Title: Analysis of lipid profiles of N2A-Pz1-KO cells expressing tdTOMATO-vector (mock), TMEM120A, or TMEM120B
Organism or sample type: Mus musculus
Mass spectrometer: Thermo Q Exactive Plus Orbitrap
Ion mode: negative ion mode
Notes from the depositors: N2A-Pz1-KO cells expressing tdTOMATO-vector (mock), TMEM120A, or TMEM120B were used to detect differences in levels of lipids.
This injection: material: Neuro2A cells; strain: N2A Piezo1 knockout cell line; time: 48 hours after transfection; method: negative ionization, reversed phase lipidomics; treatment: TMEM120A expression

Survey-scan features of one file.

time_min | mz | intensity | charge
22.22 | 716.0432 | 2.3e5 | 1
22.22 | 440.9979 | 1.2e5 | -
22.22 | 661.0077 | 7.3e4 | -
22.22 | 430.0319 | 5.3e4 | -
22.23 | 797.0436 | 3.8e5 | 1
22.23 | 961.0520 | 7.0e4 | 1
22.23 | 204.9403 | 5.3e4 | -
22.24 | 567.0062 | 4.1e5 | 1
22.24 | 879.0478 | 1.6e5 | 1
22.24 | 388.9843 | 1.1e5 | -
22.24 | 552.9901 | 1.1e5 | -
22.24 | 895.0215 | 5.6e4 | -
22.24 | 289.0493 | 4.8e4 | -
22.24 | 784.0315 | 4.7e4 | -
22.25 | 209.0043 | 2.7e5 | -
22.25 | 731.0133 | 2.3e5 | 1
22.25 | 634.9937 | 1.2e5 | -
22.25 | 358.9947 | 1.2e5 | -
22.25 | 611.0413 | 9.9e4 | 1
22.25 | 813.0175 | 8.9e4 | 1
22.25 | 716.9978 | 8.3e4 | -
22.25 | 650.0126 | 7.9e4 | -
22.25 | 448.0368 | 6.2e4 | -
22.25 | 351.0159 | 5.0e4 | -
22.25 | 692.9652 | 4.9e4 | -
22.25 | 371.0523 | 4.8e4 | -
22.26 | 593.0203 | 1.9e5 | 1
22.26 | 675.0251 | 1.6e5 | -
22.26 | 484.0399 | 1.2e5 | -
22.26 | 470.9874 | 1.2e5 | -
22.26 | 220.9907 | 7.1e4 | -
22.26 | 693.0453 | 7.0e4 | 1
22.26 | 839.0335 | 5.4e4 | -
22.27 | 200.9452 | 2.2e5 | -
22.27 | 511.0171 | 1.7e5 | -
22.27 | 757.0294 | 1.0e5 | -
22.27 | 343.9946 | 6.4e4 | -
22.27 | 433.0190 | 5.3e4 | -
22.28 | 447.0347 | 3.3e5 | -
22.28 | 649.0092 | 3.0e5 | -
22.28 | 282.9482 | 2.0e5 | -
22.28 | 238.9940 | 1.5e5 | -
22.28 | 402.0370 | 1.4e5 | -
22.28 | 471.0336 | 1.3e5 | -
22.28 | 566.0432 | 7.1e4 | -
22.28 | 400.9984 | 6.5e4 | -
22.28 | 648.0462 | 5.4e4 | -
22.28 | 838.5644 | 4.8e4 | -
22.28 | 529.0375 | 1.6e5 | -
22.28 | 320.0339 | 1.6e5 | -
22.28 | 364.9512 | 1.5e5 | -
22.28 | 260.0750 | 1.2e5 | -
22.28 | 284.0288 | 1.1e5 | -
22.28 | 238.0309 | 1.1e5 | -
22.28 | 446.9543 | 1.0e5 | -
22.28 | 528.9572 | 7.7e4 | -
22.28 | 610.9610 | 5.1e4 | -
22.29 | 203.0233 | 2.8e5 | -
22.29 | 872.6422 | 1.1e5 | 1
22.29 | 810.5287 | 9.4e4 | 1
22.30 | 709.0228 | 6.1e4 | -
22.30 | 845.6147 | 4.8e4 | 1
22.35 | 219.0276 | 8.2e4 | -
22.35 | 834.5308 | 6.1e4 | -
22.35 | 217.0348 | 5.3e4 | -
22.35 | 218.0312 | 1.1e5 | -
22.37 | 844.6115 | 8.5e4 | -
22.37 | 816.5786 | 6.2e4 | 1
22.37 | 786.5317 | 5.2e4 | -
22.38 | 788.5474 | 3.0e5 | 1
22.38 | 471.2629 | 1.3e5 | 1
22.38 | 483.2631 | 1.2e5 | -
22.38 | 484.2707 | 8.6e4 | 1
22.38 | 760.5165 | 7.6e4 | 1
22.38 | 836.5497 | 6.2e4 | -
22.39 | 482.2547 | 1.6e5 | -
22.41 | 470.2547 | 1.8e5 | 2
22.41 | 627.0189 | 8.3e4 | -
22.42 | 483.7644 | 6.2e4 | -
22.42 | 484.7722 | 4.8e4 | -
22.43 | 818.3106 | 1.0e5 | 1
22.44 | 482.7564 | 1.0e5 | -
22.44 | 471.7644 | 7.8e4 | -
22.44 | 457.2469 | 5.6e4 | -
22.49 | 338.1320 | 5.1e4 | 2
22.54 | 202.0289 | 1.7e5 | -
22.54 | 202.9876 | 1.4e5 | -
22.58 | 202.0265 | 3.3e5 | -
22.60 | 203.0232 | 3.5e5 | 1
22.61 | 441.0179 | 7.0e4 | 1
22.61 | 284.9906 | 5.3e4 | -
22.63 | 235.9737 | 1.3e5 | -
22.64 | 202.9875 | 2.1e5 | -
22.67 | 359.0147 | 2.0e5 | 1
22.67 | 232.0140 | 7.1e4 | -
22.67 | 231.9785 | 6.0e4 | -
22.67 | 202.9875 | 2.3e5 | -
22.69 | 614.9851 | 5.3e4 | -
22.70 | 254.9494 | 5.4e4 | -
22.73 | 234.9759 | 2.7e5 | -
22.73 | 532.9814 | 4.7e4 | -
22.75 | 235.9737 | 1.5e5 | -
22.75 | 218.9990 | 1.0e5 | -
22.76 | 236.9713 | 1.1e5 | -
22.79 | 235.9737 | 1.4e5 | 1
22.87 | 245.9837 | 6.4e4 | -
22.90 | 202.0264 | 1.6e5 | -
22.94 | 249.9782 | 6.4e4 | -
23.01 | 226.0169 | 8.5e4 | -
23.06 | 218.9722 | 6.4e4 | -
23.11 | 203.0232 | 1.4e5 | -
23.21 | 218.9722 | 6.7e4 | -
23.22 | 203.0232 | 1.3e5 | -
23.25 | 254.9391 | 5.2e4 | -
23.31 | 203.0231 | 1.3e5 | -
23.34 | 240.9834 | 6.8e4 | -
23.37 | 239.9701 | 6.3e4 | -
23.45 | 226.0169 | 1.2e5 | -
23.48 | 202.0264 | 1.2e5 | -
23.49 | 226.0169 | 1.0e5 | -
23.55 | 203.0232 | 1.5e5 | -
23.58 | 240.9834 | 8.2e4 | -
23.63 | 202.0263 | 1.2e5 | -
23.72 | 203.0231 | 1.5e5 | -
23.73 | 202.0266 | 1.3e5 | -
23.87 | 203.0231 | 1.5e5 | -
